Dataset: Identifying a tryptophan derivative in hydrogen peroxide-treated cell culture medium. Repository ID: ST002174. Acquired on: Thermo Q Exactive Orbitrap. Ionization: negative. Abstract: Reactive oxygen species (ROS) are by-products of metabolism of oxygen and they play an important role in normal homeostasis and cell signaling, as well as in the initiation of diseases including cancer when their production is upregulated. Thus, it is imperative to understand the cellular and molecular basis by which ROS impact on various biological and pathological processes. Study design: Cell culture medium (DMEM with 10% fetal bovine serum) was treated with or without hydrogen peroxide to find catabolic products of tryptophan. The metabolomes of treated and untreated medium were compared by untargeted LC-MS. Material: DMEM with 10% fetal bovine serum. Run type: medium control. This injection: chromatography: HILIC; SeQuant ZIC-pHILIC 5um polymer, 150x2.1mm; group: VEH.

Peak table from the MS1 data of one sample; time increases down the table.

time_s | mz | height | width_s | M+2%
688 | 152.9261 | 4.1e4 | 17 | -
688 | 102.6230 | 4.1e4 | 11 | -
688 | 124.9998 | 3.7e4 | 14 | -
688 | 186.9983 | 3.2e4 | 17 | -
688 | 260.0360 | 2.6e4 | 12 | -
688 | 343.0913 | 2.4e4 | 10 | -
688 | 155.0646 | 2.1e4 | 19 | -
690 | 125.8992 | 2.0e5 | 61 | -
690 | 96.9510 | 1.9e5 | 13 | -
690 | 243.9910 | 1.8e5 | 7 | -
690 | 125.8980 | 1.4e5 | 63 | -
690 | 182.0130 | 1.1e5 | 11 | -
690 | 278.0465 | 8.6e4 | 12 | -
690 | 174.9461 | 8.5e4 | 23 | -
690 | 322.0365 | 7.9e4 | 18 | -
690 | 461.1135 | 6.8e4 | 10 | -
690 | 306.0515 | 4.9e4 | 9 | -
690 | 130.0500 | 4.8e4 | 22 | -
690 | 610.1929 | 4.4e4 | 10 | -
690 | 266.0285 | 3.9e4 | 10 | -
690 | 443.1028 | 3.8e4 | 15 | -
690 | 731.2596 | 3.3e4 | 10 | -
690 | 242.0797 | 2.5e4 | 12 | -
690 | 279.3414 | 2.2e4 | 21 | -
690 | 77.9684 | 2.1e4 | 6 | -
691 | 180.9512 | 1.1e5 | 18 | -
691 | 182.1029 | 9.7e4 | 9 | -
691 | 133.0600 | 5.2e4 | 12 | -
691 | 159.0289 | 5.2e4 | 18 | -
691 | 220.0320 | 2.9e4 | 15 | -
691 | 539.1776 | 2.8e4 | 12 | -
691 | 166.0265 | 2.7e4 | 10 | -
691 | 114.0550 | 2.6e4 | 75 | -
691 | 644.1804 | 2.1e4 | 10 | -
693 | 272.0541 | 1.3e5 | 12 | -
693 | 96.9516 | 1.3e5 | 10 | -
693 | 449.1076 | 9.4e4 | 12 | -
693 | 94.9961 | 7.0e4 | 66 | -
693 | 118.9505 | 5.4e4 | 20 | -
693 | 136.9485 | 3.1e4 | 13 | -
693 | 71.8977 | 2.5e4 | 5 | -
693 | 97.9727 | 2.3e4 | 10 | -
693 | 349.1206 | 2.2e4 | 20 | -
694 | 96.9860 | 1.4e5 | 10 | -
694 | 244.1296 | 1.3e5 | 13 | -
694 | 91.0389 | 7.7e4 | 13 | -
694 | 97.0206 | 2.3e4 | 9 | -
695 | 138.0467 | 8.2e4 | 6 | -
697 | 134.8651 | 3.9e4 | 19 | -
697 | 160.0606 | 2.4e4 | 9 | -
698 | 136.0135 | 1.8e5 | 6 | -
698 | 319.1098 | 1.4e5 | 11 | -
698 | 137.0102 | 7.7e4 | 12 | -
698 | 94.9625 | 7.1e4 | 12 | -
698 | 134.0075 | 6.7e4 | 12 | -
698 | 320.1069 | 6.7e4 | 11 | -
698 | 117.0093 | 6.5e4 | 15 | -
698 | 558.0658 | 6.1e4 | 16 | -
698 | 132.0015 | 5.2e4 | 12 | -
698 | 341.0917 | 3.5e4 | 9 | -
698 | 315.0965 | 3.5e4 | 9 | -
698 | 223.7979 | 3.3e4 | 13 | -
698 | 133.0046 | 3.2e4 | 11 | -
698 | 316.0997 | 3.2e4 | 10 | -
698 | 116.0060 | 3.1e4 | 12 | -
698 | 135.0107 | 3.0e4 | 13 | -
698 | 318.1064 | 2.8e4 | 12 | -
698 | 91.0051 | 2.5e4 | 55 | -
700 | 300.0491 | 1.2e5 | 14 | -
700 | 118.0320 | 1.0e5 | 13 | -
700 | 317.1031 | 5.8e4 | 11 | -
700 | 211.0009 | 4.3e4 | 20 | -
700 | 192.0005 | 2.6e4 | 10 | -
700 | 155.0145 | 2.5e4 | 13 | -
701 | 158.0247 | 1.3e5 | 12 | -
701 | 138.0469 | 1.2e5 | 10 | -
701 | 159.0217 | 8.0e4 | 9 | -
701 | 115.0026 | 6.7e4 | 15 | -
701 | 139.0439 | 6.1e4 | 13 | -
701 | 156.0180 | 5.2e4 | 12 | -
701 | 119.0291 | 4.6e4 | 15 | -
701 | 189.0398 | 2.9e4 | 32 | -
701 | 295.0765 | 2.3e4 | 10 | -
701 | 157.0213 | 2.2e4 | 12 | -
703 | 136.0142 | 1.6e5 | 10 | -
703 | 136.0719 | 1.5e5 | 13 | -
703 | 122.0349 | 1.3e5 | 6 | -
703 | 354.0728 | 1.2e5 | 13 | -
703 | 397.1151 | 8.1e4 | 13 | -
703 | 137.0110 | 6.8e4 | 10 | -
703 | 137.0692 | 6.4e4 | 13 | -
703 | 134.0082 | 6.0e4 | 9 | -
703 | 121.0397 | 5.3e4 | 19 | -
703 | 132.0022 | 4.5e4 | 9 | -
703 | 132.0572 | 4.2e4 | 10 | -
703 | 154.0112 | 3.9e4 | 13 | -
703 | 257.0908 | 3.8e4 | 10 | -
703 | 114.0186 | 3.7e4 | 19 | -
703 | 162.0776 | 3.6e4 | 12 | -
703 | 118.0126 | 3.4e4 | 12 | -
703 | 135.9565 | 3.2e4 | 10 | -
703 | 200.0936 | 3.2e4 | 14 | -
703 | 136.1294 | 3.0e4 | 7 | -
703 | 133.0052 | 2.9e4 | 7 | -
703 | 213.0890 | 2.9e4 | 18 | -
703 | 135.0681 | 2.8e4 | 15 | -
703 | 296.0737 | 2.6e4 | 9 | -
703 | 307.0542 | 2.6e4 | 12 | -
703 | 203.0933 | 2.4e4 | 16 | -
703 | 305.0476 | 2.4e4 | 10 | -
703 | 185.0822 | 2.1e4 | 36 | -
704 | 91.0291 | 1.9e5 | 12 | -
704 | 92.0244 | 1.7e5 | 12 | -
704 | 136.0502 | 1.3e5 | 15 | -
704 | 121.0509 | 1.1e5 | 10 | -
704 | 110.0349 | 1.1e5 | 12 | -
704 | 186.0778 | 1.1e5 | 10 | -
704 | 157.0511 | 1.1e5 | 6 | -
704 | 130.0401 | 1.0e5 | 9 | -
704 | 120.0557 | 1.0e5 | 9 | -
704 | 82.0400 | 8.6e4 | 12 | -
704 | 108.0193 | 8.6e4 | 9 | -
704 | 150.0663 | 8.3e4 | 15 | -
704 | 105.0447 | 8.2e4 | 12 | -
704 | 147.0667 | 8.1e4 | 10 | -
704 | 123.0554 | 8.1e4 | 12 | -
704 | 159.0668 | 8.1e4 | 9 | -
704 | 149.0460 | 7.9e4 | 9 | -
704 | 124.0506 | 7.7e4 | 12 | -
704 | 175.0618 | 7.4e4 | 7 | -
704 | 82.0288 | 7.2e4 | 58 | -
704 | 118.0400 | 6.9e4 | 9 | -
704 | 95.0240 | 6.5e4 | 10 | -
704 | 189.0776 | 6.4e4 | 17 | -
704 | 306.0508 | 6.0e4 | 10 | -
704 | 162.0664 | 5.7e4 | 18 | -
704 | 309.0546 | 5.3e4 | 10 | -
704 | 202.0729 | 5.3e4 | 13 | -
704 | 172.0621 | 5.1e4 | 14 | -
704 | 198.0780 | 4.9e4 | 13 | -
704 | 190.0728 | 4.6e4 | 18 | -
704 | 216.0887 | 4.2e4 | 14 | -
704 | 187.0620 | 4.2e4 | 9 | -
704 | 146.0714 | 4.1e4 | 10 | -
704 | 116.0249 | 3.6e4 | 13 | -
704 | 144.0558 | 3.5e4 | 18 | -
704 | 160.0508 | 3.5e4 | 18 | -
704 | 134.0714 | 3.5e4 | 17 | -
704 | 135.0667 | 3.4e4 | 12 | -
704 | 173.0826 | 3.4e4 | 17 | -
704 | 97.0396 | 3.4e4 | 21 | -
704 | 158.0464 | 3.3e4 | 13 | -
704 | 225.0890 | 3.2e4 | 13 | -
704 | 146.0350 | 3.1e4 | 14 | -
704 | 165.0773 | 3.0e4 | 16 | -
704 | 188.0570 | 2.7e4 | 17 | -
704 | 167.0568 | 2.7e4 | 62 | -
704 | 174.0778 | 2.6e4 | 13 | -
704 | 160.0620 | 2.6e4 | 13 | -
704 | 166.0613 | 2.5e4 | 21 | -
704 | 111.0189 | 2.5e4 | 57 | -
704 | 93.0084 | 2.4e4 | 14 | -
704 | 74.0119 | 2.4e4 | 13 | -
704 | 108.0556 | 2.3e4 | 18 | -
704 | 212.0937 | 2.3e4 | 13 | -
704 | 210.0781 | 2.3e4 | 16 | -
704 | 96.0557 | 2.3e4 | 18 | -
704 | 201.0776 | 2.2e4 | 18 | -
704 | 196.0623 | 2.2e4 | 11 | -
704 | 69.0083 | 2.2e4 | 18 | -
704 | 148.0619 | 2.2e4 | 14 | -
704 | 174.0665 | 2.1e4 | 14 | -
704 | 155.0351 | 2.1e4 | 12 | -
706 | 181.0135 | 1.5e5 | 14 | -
706 | 308.0575 | 1.4e5 | 10 | -
706 | 81.0447 | 9.6e4 | 69 | -
706 | 90.0087 | 9.0e4 | 7 | -
706 | 192.9877 | 7.6e4 | 13 | -
706 | 236.0303 | 7.1e4 | 12 | -
706 | 177.0774 | 6.8e4 | 9 | -
706 | 68.0130 | 6.5e4 | 9 | -
706 | 304.0440 | 3.4e4 | 10 | -
706 | 74.0350 | 3.0e4 | 10 | -
706 | 228.0888 | 3.0e4 | 16 | -
706 | 161.0823 | 2.9e4 | 16 | -
706 | 125.0346 | 2.7e4 | 19 | -
706 | 84.0192 | 2.7e4 | 22 | -
706 | 164.0820 | 2.4e4 | 16 | -
706 | 193.0724 | 2.3e4 | 16 | -
706 | 113.0346 | 2.1e4 | 23 | -
707 | 77.0274 | 7.2e4 | 13 | -
707 | 386.0630 | 7.0e4 | 10 | -
707 | 299.1126 | 6.7e4 | 12 | -
707 | 170.9656 | 5.1e4 | 12 | -
707 | 138.0663 | 4.8e4 | 17 | -
707 | 217.0824 | 4.7e4 | 10 | -
707 | 343.0202 | 4.6e4 | 12 | -
707 | 193.0136 | 4.4e4 | 13 | -
707 | 310.0091 | 4.0e4 | 13 | -
707 | 213.9920 | 3.2e4 | 6 | -
